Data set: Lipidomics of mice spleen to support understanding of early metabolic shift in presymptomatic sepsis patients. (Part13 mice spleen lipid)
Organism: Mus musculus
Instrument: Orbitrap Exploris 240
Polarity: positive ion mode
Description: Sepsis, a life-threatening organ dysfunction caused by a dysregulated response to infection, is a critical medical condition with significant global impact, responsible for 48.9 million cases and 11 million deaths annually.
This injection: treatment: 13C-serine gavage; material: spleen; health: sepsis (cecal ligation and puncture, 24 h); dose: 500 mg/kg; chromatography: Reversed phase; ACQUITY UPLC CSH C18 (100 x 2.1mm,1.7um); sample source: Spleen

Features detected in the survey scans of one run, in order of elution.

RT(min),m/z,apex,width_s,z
9.52,892.214,1.8e6,12,1
9.53,819.178,1.2e6,8,1
9.53,864.265,1.2e6,8,1
9.53,820.199,5.3e5,7,-
9.53,863.323,5.0e5,10,-
9.53,985.237,4.4e5,13,-
9.53,780.593,4.3e5,6,-
9.53,429.089,4.1e5,7,-
9.53,371.241,4.0e5,32,-
9.54,874.343,2.4e6,8,1
9.54,930.246,1.8e6,10,1
9.54,801.160,1.7e6,11,1
9.54,860.329,1.7e6,8,-
9.54,741.195,1.6e6,8,1
9.54,299.062,9.2e5,9,-
9.54,833.672,8.6e5,14,-
9.54,820.380,6.7e5,6,-
9.54,359.028,6.3e5,8,-
9.54,1074.287,4.7e5,13,-
9.54,909.231,4.6e5,10,-
9.54,445.120,4.5e5,10,-
9.54,832.291,3.7e5,4,-
9.55,982.311,2.9e6,8,1
9.55,954.282,2.5e6,10,-
9.55,783.638,2.1e6,12,1
9.55,891.211,1.9e6,12,-
9.55,968.294,1.1e6,9,1
9.55,947.181,6.9e5,8,1
9.55,933.202,6.8e5,8,-
9.55,355.070,6.3e5,10,-
9.55,841.207,4.6e5,10,1
9.56,915.117,8.2e5,7,1
9.56,986.309,6.7e5,9,1
9.56,910.226,4.7e5,9,-
9.56,918.116,4.4e5,8,-
9.57,1044.203,1.6e6,13,1
9.57,862.328,9.6e5,10,-
9.57,932.203,6.7e5,9,-
9.57,1004.257,5.9e5,16,1
9.57,959.277,3.8e5,7,-
9.59,752.559,4.5e6,15,1
9.59,955.283,2.1e6,10,1
9.60,985.311,1.2e6,10,-
9.60,931.199,5.5e5,8,-
9.61,1100.268,5.2e5,10,1
9.61,763.547,5.1e5,12,-
9.62,1000.268,1.6e6,10,1
9.62,936.305,5.9e5,9,1
9.62,1124.839,3.9e5,8,1
9.62,1031.173,3.9e5,20,-
9.63,776.559,2.8e6,12,1
9.63,1028.172,6.6e5,20,1
9.63,1048.203,5.9e5,15,-
9.63,1056.330,5.5e5,8,1
9.63,812.546,3.7e5,8,-
9.65,596.573,3.8e5,6,-
9.66,561.505,3.5e6,8,1
9.66,597.595,6.4e5,8,1
9.66,1030.171,5.8e5,11,-
9.66,864.638,3.7e5,12,-
9.67,611.609,3.6e6,8,1
9.67,1098.013,2.0e6,6,1
9.67,862.633,1.8e6,14,-
9.67,577.479,1.0e6,9,1
9.71,576.475,2.5e6,8,-
9.71,863.637,1.2e6,14,-
9.72,1370.094,1.0e6,6,1
9.72,917.557,4.7e5,14,-
9.72,1346.097,3.9e5,6,-
9.72,826.559,3.5e5,12,-
9.73,732.590,2.0e6,14,1
9.73,720.549,7.6e5,8,1
9.73,1132.201,5.9e5,8,1
9.73,821.047,4.2e5,5,-
9.73,777.231,3.6e5,5,-
9.74,1160.234,8.9e5,10,1
9.74,779.576,7.0e5,12,-
9.75,1104.170,3.2e6,10,1
9.75,901.576,5.5e5,10,-
9.75,833.086,5.4e5,10,-
9.76,848.556,4.4e6,10,1
9.76,814.534,1.5e6,11,1
9.76,424.778,7.3e5,12,2
9.76,883.687,6.2e5,10,-
9.76,647.457,6.2e5,9,1
9.76,821.587,5.7e5,8,2
9.76,830.503,4.2e5,11,-
9.76,1347.101,4.0e5,5,-
9.76,812.529,3.9e5,7,-
9.76,892.543,3.8e5,15,-
9.77,778.575,1.4e6,12,-
9.77,202.653,5.4e5,10,-
9.77,929.267,5.4e5,9,-
9.77,1135.197,4.8e5,8,-
9.77,554.175,3.5e5,21,-
9.78,790.612,9.0e5,8,-
9.78,900.570,5.3e5,12,-
9.78,829.575,5.2e5,8,2
9.78,817.575,5.0e5,10,-
9.78,966.561,4.7e5,10,-
